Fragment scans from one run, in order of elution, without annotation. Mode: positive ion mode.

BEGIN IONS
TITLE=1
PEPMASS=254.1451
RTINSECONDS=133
84.9986 100
127.0144 71
145.0264 53
84.0510 43
129.0781 29
110.0448 25
252.0989 23
163.0383 22
97.0002 22
207.0735 20
120.0541 16
70.0337 15
109.0015 15
69.0015 10
208.0820 10
86.0663 10
115.0126 9
72.0486 8
123.0288 7
99.0163 7
81.0030 7
100.9968 7
END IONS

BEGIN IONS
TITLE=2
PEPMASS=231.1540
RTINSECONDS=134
86.0666 100
181.0777 99
182.0648 68
70.0332 67
84.0511 61
72.0496 55
125.0467 47
129.0779 41
158.0752 29
103.0273 26
153.9726 22
211.0709 20
171.9859 20
120.0543 19
143.0494 17
83.0308 16
130.0406 16
183.0714 15
110.0437 15
107.0219 15
153.0811 12
132.0779 12
END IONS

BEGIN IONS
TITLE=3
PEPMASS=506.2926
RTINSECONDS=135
310.1649 100
213.1062 99
407.2224 59
129.0776 47
197.1098 36
169.1137 34
195.0948 28
86.0668 24
126.0302 23
110.0445 22
84.0507 22
120.0550 20
263.1253 20
116.0444 20
311.1682 19
70.0330 17
214.1084 15
136.0513 15
408.2253 14
215.1209 13
506.2920 13
294.1684 11
END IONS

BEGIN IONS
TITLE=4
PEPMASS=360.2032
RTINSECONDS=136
129.0777 100
86.0668 98
84.0512 65
110.0442 54
197.1095 50
72.0492 39
243.1187 37
201.1049 36
70.0337 35
120.0557 31
229.1018 31
136.0519 28
156.0563 27
183.0943 27
215.1214 23
102.0273 22
84.0146 22
130.0626 20
132.0772 19
147.0899 19
175.0988 19
180.0925 18
END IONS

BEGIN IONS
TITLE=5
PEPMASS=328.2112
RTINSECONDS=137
116.0446 100
86.0670 85
129.0776 73
84.0510 69
185.1459 65
110.0449 58
70.0336 40
72.0497 34
120.0548 31
215.1220 26
229.1382 19
136.0529 15
187.1242 14
112.0602 13
84.0149 13
152.0849 12
183.1303 11
130.0625 10
147.0899 9
175.0999 9
209.0772 8
197.1115 8
END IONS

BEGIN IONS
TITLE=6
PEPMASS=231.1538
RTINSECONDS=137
181.0776 100
86.0670 96
70.0337 76
183.0716 69
84.0512 67
72.0492 56
125.0456 55
103.0265 52
158.0750 39
129.0779 37
182.0665 34
120.0556 27
107.0223 21
110.0448 18
168.0607 17
143.0498 16
153.0803 14
83.0302 13
84.0154 13
184.0759 12
156.0593 11
132.0767 10
END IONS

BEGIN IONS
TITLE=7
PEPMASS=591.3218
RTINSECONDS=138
203.0847 100
230.1234 96
248.1345 62
325.2019 51
277.1787 49
129.0781 44
307.1908 41
212.1112 36
335.1861 35
305.1736 33
343.2130 26
353.1987 22
371.2088 18
86.0669 17
194.0987 16
326.2050 15
110.0448 14
231.1260 13
164.0856 12
204.0873 12
278.1807 11
229.1030 11
END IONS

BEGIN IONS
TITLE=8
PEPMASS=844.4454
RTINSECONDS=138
844.4454 100
602.3145 39
376.2114 12
603.3168 12
328.1404 11
227.0874 9
456.2069 7
129.0777 5
842.4189 5
275.1577 5
841.4498 4
230.0976 4
584.3027 4
826.4307 4
145.0265 3
345.1672 3
310.1292 3
604.3210 3
199.0900 3
377.2120 3
229.1383 3
438.1957 3
END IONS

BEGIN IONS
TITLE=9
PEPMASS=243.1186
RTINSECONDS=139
86.0669 100
84.0144 62
84.0511 38
129.0777 20
103.0271 17
70.0333 16
110.0446 15
132.0775 11
197.1107 8
69.0383 7
107.0220 7
157.0844 7
79.0237 6
169.1119 5
130.0386 5
96.0157 5
228.1663 5
128.0102 5
175.0974 5
112.0592 5
156.0544 4
95.0304 4
END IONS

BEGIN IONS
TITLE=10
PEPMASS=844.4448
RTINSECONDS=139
844.4450 100
602.3141 38
603.3172 13
376.2132 12
328.1410 10
227.0867 10
456.2047 9
842.4299 6
129.0775 5
404.1262 5
275.1595 5
258.1309 5
584.3030 4
145.0259 4
841.4360 4
310.1294 4
230.0977 3
438.1941 3
345.1695 3
826.4338 3
152.0354 3
229.1402 3
END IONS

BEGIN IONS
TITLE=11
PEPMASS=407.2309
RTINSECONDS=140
136.0380 100
137.0403 33
230.1227 29
323.1862 27
129.0781 15
86.0667 14
164.0859 14
212.1114 10
120.0552 10
98.9563 9
212.9986 8
353.1972 8
84.0510 7
371.2097 7
110.0442 7
196.1154 6
164.9732 6
324.1895 5
97.0003 5
210.0949 5
194.0988 4
70.0335 4
END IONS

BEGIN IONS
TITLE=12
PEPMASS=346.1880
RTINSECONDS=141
86.0668 100
187.0886 57
201.1058 44
129.0772 32
233.0975 24
72.0494 22
198.0576 22
169.0762 21
84.0510 20
152.0488 19
183.0933 19
141.0787 19
166.0656 19
229.1023 18
132.0775 17
110.0446 17
118.0599 15
212.0745 15
127.0622 14
215.0851 13
247.1137 13
173.0721 12
END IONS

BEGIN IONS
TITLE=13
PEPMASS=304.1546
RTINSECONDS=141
188.0514 100
146.0369 39
159.0703 25
129.0780 25
84.0508 21
144.0573 17
110.0445 15
132.0560 15
86.0669 13
72.0495 12
120.0557 10
205.0798 10
70.0335 9
189.0547 9
170.0385 9
112.0588 8
130.0402 6
118.0399 6
195.0722 5
144.0755 5
142.0429 4
156.0564 4
END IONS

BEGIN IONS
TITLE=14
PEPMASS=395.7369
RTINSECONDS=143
244.1509 100
169.0768 66
129.0777 60
141.0793 38
339.1926 35
86.0670 35
70.0332 34
183.1296 26
266.1358 25
337.1764 24
120.0552 23
110.0449 21
84.0511 21
147.0904 20
226.1391 20
229.1389 17
245.1545 16
136.0521 16
315.1919 12
309.1793 11
130.0623 11
211.1272 11
END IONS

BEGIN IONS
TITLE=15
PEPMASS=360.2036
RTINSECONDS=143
129.0776 100
86.0670 97
110.0448 71
201.1055 56
84.0509 53
183.0934 45
197.1101 41
229.1018 37
243.1183 36
132.0780 30
102.0271 30
70.0333 29
72.0492 27
84.0149 27
120.0558 26
215.1219 25
130.0617 22
136.0528 20
156.0562 18
231.1085 15
175.0984 14
226.1034 14
END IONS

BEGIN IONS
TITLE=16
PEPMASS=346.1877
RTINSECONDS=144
86.0669 100
201.1055 88
187.0886 82
129.0779 54
132.0781 53
72.0492 52
169.0768 45
247.1141 43
141.0785 34
212.0752 29
84.0510 29
166.0658 27
110.0444 27
215.0853 20
229.1025 20
70.0330 20
183.0932 17
120.0555 17
152.0488 15
136.0525 14
127.0627 12
142.0632 12
END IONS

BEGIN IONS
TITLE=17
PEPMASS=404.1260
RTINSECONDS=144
136.0380 100
129.0778 49
86.0669 27
84.0510 21
143.0950 16
120.0550 15
110.0446 15
70.0331 10
323.1862 10
288.1902 10
230.1218 9
175.0984 9
212.9982 9
130.0609 7
137.0409 7
147.0897 7
164.0860 6
229.1397 6
72.0492 6
97.0001 5
98.9557 5
112.0593 5
END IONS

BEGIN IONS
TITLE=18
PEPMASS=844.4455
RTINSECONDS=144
844.4457 100
602.3146 36
603.3176 12
376.2114 11
328.1406 9
227.0865 8
456.2049 7
275.1588 5
310.1288 4
842.4735 4
584.3047 4
258.1307 3
438.1943 3
585.2926 3
230.0982 3
257.1472 2
377.2141 2
199.0902 2
345.1677 2
604.3190 2
826.4367 2
340.1781 2
END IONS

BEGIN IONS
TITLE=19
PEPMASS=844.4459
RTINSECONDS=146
844.4446 100
602.3141 41
376.2108 14
603.3167 12
328.1403 11
227.0868 11
456.2033 7
842.4672 6
275.1582 5
129.0772 5
258.1308 5
310.1299 5
230.0979 4
584.3034 4
438.1920 3
345.1671 3
257.1465 3
604.3160 3
841.4432 3
377.2141 3
86.0666 3
585.2906 3
END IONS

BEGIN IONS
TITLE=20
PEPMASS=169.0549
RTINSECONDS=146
169.0552 100
115.0280 19
142.0418 7
116.0295 2
141.0337 1
140.0262 1
167.0392 1
END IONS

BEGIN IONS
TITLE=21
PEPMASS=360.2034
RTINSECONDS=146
86.0669 100
129.0776 71
229.1024 71
183.0928 64
201.1048 50
197.1103 48
215.1218 48
180.0929 41
110.0443 41
84.0508 38
243.1190 35
72.0491 30
102.0271 29
226.1017 27
84.0148 24
120.0551 24
132.0778 21
70.0336 19
118.0604 19
136.0520 17
130.0616 15
247.1155 14
END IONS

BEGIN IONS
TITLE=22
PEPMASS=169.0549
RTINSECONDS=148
169.0552 100
115.0281 21
142.0421 7
140.0252 2
116.0316 2
141.0350 1
143.0446 1
END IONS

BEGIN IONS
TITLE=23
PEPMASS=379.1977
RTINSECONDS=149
114.0652 100
129.0779 54
120.0552 38
86.0670 33
259.1515 32
110.0450 31
216.1068 29
84.0510 26
70.0332 19
136.0521 17
166.0665 15
295.1548 14
72.0492 14
217.1371 12
150.0695 11
198.0942 11
156.0531 9
160.0749 9
84.0147 9
175.0983 8
112.0588 7
115.0678 7
END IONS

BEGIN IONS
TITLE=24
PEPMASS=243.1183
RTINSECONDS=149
86.0671 100
84.0149 78
84.0507 33
129.0775 23
132.0771 14
197.1077 12
227.0711 11
197.0916 11
106.0254 10
198.0859 8
120.0559 8
70.0333 7
112.0603 7
79.0118 7
110.0417 6
85.0178 5
103.0278 5
157.0876 5
195.0977 5
69.0373 4
171.0723 4
183.1309 4
END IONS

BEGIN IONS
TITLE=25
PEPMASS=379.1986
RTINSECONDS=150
114.0653 100
129.0778 43
120.0552 33
86.0670 28
110.0444 28
259.1507 28
216.1056 26
84.0513 21
72.0494 15
70.0334 14
295.1542 13
136.0515 13
198.0947 11
150.0687 10
166.0663 10
217.1375 10
115.0662 9
160.0754 9
156.0515 7
84.0144 6
200.0536 6
169.0775 6
END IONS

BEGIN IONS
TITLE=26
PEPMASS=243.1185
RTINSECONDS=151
86.0670 100
84.0147 49
84.0512 28
129.0778 20
132.0774 17
69.0373 8
110.0444 7
169.0534 7
197.0895 7
197.1088 7
79.0107 6
183.1304 6
120.0548 5
70.0353 5
87.0707 5
157.0884 5
85.0539 4
167.0550 4
152.1208 4
185.0835 4
112.0589 3
170.0404 3
END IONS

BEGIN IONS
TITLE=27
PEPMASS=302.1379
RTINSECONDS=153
159.0699 100
132.0564 34
170.0391 17
130.0406 14
144.0576 9
160.0727 8
142.0418 7
114.0287 7
116.0445 7
285.1101 5
70.0332 4
129.0780 4
283.0941 4
188.0508 3
120.0554 3
84.0508 3
211.0702 3
172.0547 3
133.0596 3
110.0449 3
125.0462 3
171.0500 2
END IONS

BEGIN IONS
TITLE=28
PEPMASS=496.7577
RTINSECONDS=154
183.1299 100
211.1267 53
129.0776 39
110.0445 35
70.0334 32
215.1218 25
252.0944 18
323.1725 18
496.7578 16
351.1695 14
381.1447 14
480.2162 13
184.1335 12
86.0667 12
226.1391 10
175.0887 10
229.1376 9
374.1864 9
84.0508 9
224.0977 8
167.0715 8
481.2193 7
END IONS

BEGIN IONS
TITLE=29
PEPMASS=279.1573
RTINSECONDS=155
86.0669 100
120.0552 85
166.0649 14
84.0509 11
129.0771 10
121.0585 9
103.0267 8
110.0451 7
69.0377 7
136.0522 5
84.0150 5
87.0699 5
70.0335 4
131.0243 3
107.0223 3
170.0388 3
159.0697 3
132.0568 2
END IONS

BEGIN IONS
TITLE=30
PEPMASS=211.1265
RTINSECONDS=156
154.0515 100
211.1265 54
138.1043 49
183.1296 39
70.0332 29
98.0324 25
86.0669 22
155.1326 21
153.0443 13
114.0650 12
155.0573 9
127.0615 5
163.1023 5
137.0468 4
139.1079 4
112.0011 4
194.0975 3
126.0543 3
166.1014 3
209.1108 2
125.0461 2
END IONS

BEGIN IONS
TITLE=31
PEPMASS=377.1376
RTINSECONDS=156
243.0728 100
377.1376 35
172.0667 17
244.0755 14
129.0776 11
110.0446 10
84.0509 9
120.0553 8
216.0600 8
86.0670 7
198.0486 7
200.0638 7
359.1248 4
70.0332 4
195.0669 3
159.0692 3
173.0693 3
166.0662 3
136.0532 2
220.0919 2
156.0561 2
END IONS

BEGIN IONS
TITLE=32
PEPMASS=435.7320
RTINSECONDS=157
129.0776 100
86.0672 81
110.0446 47
263.1255 44
288.1903 38
120.0553 36
84.0509 35
201.1059 29
70.0331 29
253.1526 28
225.1539 27
213.1063 27
136.0514 27
245.0969 24
211.1271 23
166.0670 20
229.1377 19
112.0608 18
183.1292 17
175.0987 16
226.1385 16
156.0562 16
END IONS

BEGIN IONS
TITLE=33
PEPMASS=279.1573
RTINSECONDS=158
86.0670 100
120.0551 97
166.0646 15
129.0784 14
84.0510 13
103.0271 8
69.0381 8
84.0150 8
110.0444 8
121.0569 7
70.0334 6
151.0636 6
87.0713 5
131.0238 3
167.0656 3
149.0420 3
146.0397 3
136.0524 3
175.0993 3
130.0401 3
132.0568 2
128.0835 2
END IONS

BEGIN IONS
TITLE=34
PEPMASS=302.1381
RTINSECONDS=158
159.0704 100
86.0672 94
283.0938 86
211.0697 82
143.0954 70
185.0517 50
84.0508 42
132.0563 40
129.0773 40
188.0518 35
167.0390 35
239.0658 34
120.0560 29
130.0408 28
110.0447 26
170.0395 23
146.0378 22
284.0994 22
116.0448 21
144.0577 20
247.0722 19
70.0327 18
END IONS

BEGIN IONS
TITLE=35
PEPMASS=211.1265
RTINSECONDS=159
154.0516 100
138.1039 53
211.1259 47
70.0334 39
183.1295 32
98.0318 28
86.0671 24
114.0652 15
155.1318 15
153.0436 11
155.0577 10
167.0399 9
185.0519 5
194.1002 5
126.0538 4
127.0618 4
137.0473 4
121.0577 3
112.0002 3
139.1072 3
120.0561 3
209.1098 3
END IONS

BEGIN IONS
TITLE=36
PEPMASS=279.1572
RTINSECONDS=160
120.0554 100
86.0666 53
84.0506 14
129.0784 12
166.0670 9
121.0585 9
110.0450 9
103.0262 8
70.0336 6
84.0145 6
69.0386 5
136.0524 4
132.0557 3
231.0976 3
188.0501 3
167.0648 3
128.0823 3
131.0273 3
175.0990 3
87.0709 3
139.0646 2
183.1290 2
END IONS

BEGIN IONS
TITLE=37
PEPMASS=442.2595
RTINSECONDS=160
129.0781 100
185.1453 97
229.1385 89
227.0862 73
336.1797 72
86.0671 71
215.1215 53
199.0894 48
315.1558 34
204.1162 33
70.0332 31
340.1766 31
84.0506 30
110.0445 30
120.0559 28
332.1821 26
336.6800 26
186.1044 26
314.1730 24
357.1715 23
136.0521 23
213.1423 23
END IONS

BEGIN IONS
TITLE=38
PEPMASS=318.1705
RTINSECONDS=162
188.0515 100
146.0372 34
86.0669 29
144.0574 13
159.0702 11
205.0789 10
129.0776 8
189.0555 8
84.0505 7
120.0554 5
170.0404 5
132.0561 5
110.0443 4
130.0403 4
118.0400 3
147.0406 3
70.0328 2
141.0791 2
100.0479 2
END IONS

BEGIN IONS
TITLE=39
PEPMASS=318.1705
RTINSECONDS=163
188.0515 100
146.0371 37
86.0670 37
144.0572 16
159.0690 15
120.0558 14
129.0777 11
189.0557 11
84.0514 11
205.0785 10
110.0443 9
130.0400 8
132.0572 6
170.0380 6
70.0332 6
84.0150 4
158.0951 4
147.0403 4
132.0753 3
157.1117 3
118.0397 3
156.0561 3
END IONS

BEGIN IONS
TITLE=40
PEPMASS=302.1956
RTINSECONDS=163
86.0673 100
143.0955 52
129.0782 35
84.0508 33
211.0695 30
283.0952 27
120.0546 22
110.0447 21
159.0709 20
138.0318 19
190.1035 19
188.0524 17
194.0977 16
185.0522 16
178.1024 15
167.0411 14
70.0331 14
239.0655 13
152.0464 12
132.0782 12
132.0566 11
134.0364 11
END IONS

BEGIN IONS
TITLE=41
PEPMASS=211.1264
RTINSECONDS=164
211.1268 100
138.1042 75
70.0335 59
154.0519 48
114.0653 44
98.0320 44
183.1295 32
72.0128 12
155.1325 11
194.0987 10
86.0667 9
127.0615 9
110.0338 7
153.0433 6
167.0399 5
139.1073 5
167.1332 5
166.1019 5
209.1111 5
185.0507 4
155.0558 4
125.0459 3
END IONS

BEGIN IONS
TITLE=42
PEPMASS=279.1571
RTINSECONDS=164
120.0553 100
86.0671 44
84.0510 11
136.0520 10
107.0226 10
103.0273 8
129.0779 7
121.0577 6
149.0844 5
166.0651 5
204.1236 4
70.0346 4
130.0410 4
91.0261 4
131.0253 4
121.0395 3
178.0422 3
110.0446 3
175.1020 3
146.0362 3
119.0243 2
72.0492 2
END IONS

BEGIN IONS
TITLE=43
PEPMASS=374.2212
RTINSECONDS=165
86.0670 100
216.0710 92
197.1101 77
243.1186 67
215.1219 50
132.0776 30
129.0777 19
102.0273 16
84.0510 15
84.0142 12
242.1354 12
345.1216 12
315.1592 11
120.0553 11
252.1232 11
110.0449 10
244.1219 9
198.1121 9
129.0407 9
312.1496 7
225.1070 6
224.1255 6
END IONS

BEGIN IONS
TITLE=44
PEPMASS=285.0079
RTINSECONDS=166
108.0176 100
155.9893 83
92.0208 73
129.9923 11
223.0702 9
84.0514 9
129.0785 9
86.0670 7
110.0359 7
120.0555 6
267.0990 6
70.0328 5
211.0699 4
93.0241 4
156.9926 3
167.0398 3
109.0202 3
283.0944 3
65.0066 3
130.0614 3
249.0880 3
185.0523 2
END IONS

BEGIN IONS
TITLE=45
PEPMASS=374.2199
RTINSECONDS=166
86.0669 100
243.1196 64
197.1105 59
215.1214 48
129.0777 43
84.0515 32
132.0780 31
110.0445 29
120.0554 26
128.0824 22
102.0270 17
84.0145 16
216.0714 15
159.0696 13
244.1199 12
156.0564 11
116.0446 11
70.0336 11
136.0527 10
198.1118 10
112.0585 9
242.1354 9
END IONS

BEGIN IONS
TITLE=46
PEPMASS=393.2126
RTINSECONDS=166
128.0823 100
114.0650 61
86.0669 48
273.1678 38
200.0527 25
129.0793 25
120.0553 22
230.1229 20
166.0657 19
309.1704 18
246.0608 18
231.1543 17
216.1063 16
221.0754 14
175.0662 13
84.0510 11
183.0941 10
263.0887 10
110.0441 9
227.1594 9
136.0520 9
164.0862 8
END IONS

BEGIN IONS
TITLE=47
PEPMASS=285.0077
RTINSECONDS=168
108.0176 100
155.9894 87
92.0207 66
129.9917 10
84.0509 7
267.0991 7
223.0694 6
110.0365 6
129.0776 6
86.0673 5
120.0554 5
109.0208 4
93.0244 4
211.0692 4
185.0516 4
156.9913 3
65.0056 3
128.0829 3
70.0331 3
120.0296 2
157.9866 2
144.0582 2
END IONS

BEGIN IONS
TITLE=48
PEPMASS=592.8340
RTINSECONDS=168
263.1249 100
129.0780 56
86.0670 27
136.0515 24
229.1383 22
245.1119 22
591.3121 21
591.2834 19
70.0333 19
120.0550 18
171.0923 18
215.1215 16
110.0446 16
201.1050 16
410.2326 16
378.1570 15
329.1359 15
590.3077 15
264.1300 15
217.1048 15
84.0515 15
213.1085 14
END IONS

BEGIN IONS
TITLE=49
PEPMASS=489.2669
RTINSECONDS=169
229.1388 100
136.0521 97
326.1970 76
233.1127 51
70.0333 28
129.0776 25
261.1091 25
230.1422 15
86.0669 14
327.2007 14
120.0551 11
110.0443 10
84.0512 10
137.0556 8
489.2674 8
234.1167 8
126.0308 7
195.0947 6
159.0696 6
98.0317 5
262.1138 5
183.1300 4
END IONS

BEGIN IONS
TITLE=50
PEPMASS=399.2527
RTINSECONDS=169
229.1389 100
127.0618 51
155.0597 43
286.1640 28
70.0332 22
86.0666 20
129.0775 19
159.0699 15
230.1414 11
110.0450 11
84.0510 9
120.0556 9
183.1297 7
153.0798 6
156.0609 5
225.0518 5
143.0945 5
269.1383 5
187.0679 4
258.1470 4
287.1662 4
116.0448 4
END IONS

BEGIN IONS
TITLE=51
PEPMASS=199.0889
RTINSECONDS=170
111.0289 100
85.0099 29
97.0114 29
153.0798 27
69.0132 10
83.0298 7
112.0323 6
132.0571 3
157.0534 3
154.0437 3
91.0251 3
84.0133 2
END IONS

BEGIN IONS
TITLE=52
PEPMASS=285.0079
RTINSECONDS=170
108.0176 100
92.0208 75
155.9895 71
223.0701 12
129.9922 11
267.0990 7
211.0706 6
120.0559 5
65.0053 5
128.0828 5
110.0350 5
93.0244 4
109.0211 4
129.0786 4
84.0503 4
156.9919 4
185.0518 3
167.0400 3
80.0194 3
120.0293 2
86.0660 2
131.9892 2
END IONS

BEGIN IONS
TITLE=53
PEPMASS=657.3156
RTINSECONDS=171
647.2786 100
639.3595 81
220.0761 66
554.2657 64
133.0370 53
648.2859 35
129.0777 35
272.1216 34
284.1272 32
364.1381 25
640.3591 25
203.0491 24
346.1275 21
256.1294 21
229.1383 21
341.1522 19
136.0518 19
86.0670 18
555.2667 18
202.0645 17
655.3231 17
440.2202 16
END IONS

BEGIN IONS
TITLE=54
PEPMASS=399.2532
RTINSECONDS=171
229.1391 100
129.0775 80
127.0621 78
86.0674 51
110.0447 50
120.0548 46
70.0336 45
84.0511 45
159.0694 44
155.0592 39
286.1641 31
128.0822 20
143.0956 17
183.1300 17
156.0571 16
230.1410 15
258.1451 15
136.0525 14
132.0573 14
195.0955 14
130.0402 13
171.0925 13
END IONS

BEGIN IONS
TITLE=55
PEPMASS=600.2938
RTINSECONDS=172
554.2668 100
533.2335 80
129.0778 73
284.1264 54
256.1303 49
86.0668 44
229.1386 40
193.0635 36
272.1222 34
130.0408 33
341.1508 32
555.2676 31
598.3541 30
145.0378 27
326.1972 25
334.1695 22
597.3580 22
534.2366 21
214.0645 21
232.0776 19
70.0330 19
504.2519 18
END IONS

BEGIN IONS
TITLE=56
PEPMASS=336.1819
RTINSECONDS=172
143.0948 100
120.0554 64
86.0667 52
166.0661 14
161.0859 13
129.0777 12
84.0508 8
134.0725 7
144.0979 7
175.1021 7
110.0448 7
320.1851 6
136.0520 6
121.0582 5
70.0333 5
75.0243 4
87.0703 4
144.0575 4
103.0260 4
131.0250 4
228.0855 3
112.0605 2
END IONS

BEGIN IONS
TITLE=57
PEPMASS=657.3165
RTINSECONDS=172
129.0780 100
229.1394 73
655.3243 48
655.3711 39
136.0524 38
654.3760 36
86.0670 36
654.3366 36
639.3553 34
540.3498 32
554.2669 31
213.1055 31
244.1157 30
159.0434 30
215.1229 29
647.2780 27
120.0547 26
183.1292 25
263.1239 24
110.0445 23
284.1256 22
220.0770 22
END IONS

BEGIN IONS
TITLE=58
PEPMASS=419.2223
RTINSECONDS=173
129.0776 100
263.1254 77
120.0550 60
86.0672 55
70.0336 49
215.1226 42
188.0514 39
110.0446 38
84.0508 38
187.1244 32
136.0527 25
159.0691 21
166.0676 19
205.0807 15
142.1001 14
132.0568 14
170.0388 13
84.0144 12
201.1040 12
240.1193 12
183.1297 12
72.0493 12
END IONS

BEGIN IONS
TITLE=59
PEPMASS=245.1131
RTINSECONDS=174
154.0518 100
120.0554 77
172.0917 18
98.0320 17
70.0336 14
153.0437 12
245.1134 11
217.1164 8
103.0269 6
155.0548 6
121.0584 5
86.0670 4
131.0248 3
137.0479 3
126.0544 3
91.0251 3
112.0001 3
125.0460 2
END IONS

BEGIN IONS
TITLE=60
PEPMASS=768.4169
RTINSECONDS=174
245.0984 100
413.1971 51
243.1192 26
414.2004 12
246.1017 11
356.2089 9
768.4169 8
215.1223 8
524.3047 8
169.0771 6
316.1393 6
129.0783 6
282.1684 6
411.2183 5
526.2844 5
86.0666 5
229.1392 5
244.1214 4
211.1265 3
453.2671 3
766.4128 3
765.3785 3
END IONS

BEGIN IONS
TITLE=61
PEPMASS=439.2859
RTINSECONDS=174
229.1388 100
326.1972 72
183.1297 33
70.0332 24
211.1270 20
129.0779 17
86.0669 15
230.1422 14
327.2006 13
120.0547 9
195.0948 7
126.0303 7
84.0513 7
98.0321 7
110.0447 6
215.1214 5
244.1501 5
184.1326 4
147.0212 3
136.0514 3
167.0978 3
439.2865 3
END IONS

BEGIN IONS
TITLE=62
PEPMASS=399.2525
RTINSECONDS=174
229.1387 100
143.0947 30
70.0332 23
86.0675 23
129.0778 19
230.1411 12
120.0553 9
110.0447 9
84.0510 7
183.1295 6
159.0690 6
128.0819 5
116.0453 4
130.0398 4
215.1218 4
171.0909 4
170.0406 3
156.0544 3
181.1142 3
132.0782 3
197.1106 3
166.0652 3
END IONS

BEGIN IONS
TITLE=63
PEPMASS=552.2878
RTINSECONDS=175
529.2955 100
319.1508 58
120.0553 46
215.0859 31
530.2988 30
187.0882 26
262.1049 26
204.1168 21
129.0777 19
476.2095 15
235.0929 15
377.1381 15
432.2388 14
169.0762 13
511.2844 12
326.1613 12
183.1300 10
110.0449 9
72.0492 9
320.1530 9
263.0909 9
147.0897 8
END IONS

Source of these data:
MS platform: impact HD
Extract: 50% methanol in water
Method: C18 reversed phase, positive ESI, Q-TOF (impact HD)
Medium: ISP2 agar
Run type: medium control
Data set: Amycolatopsis sp AA4 - small dataset
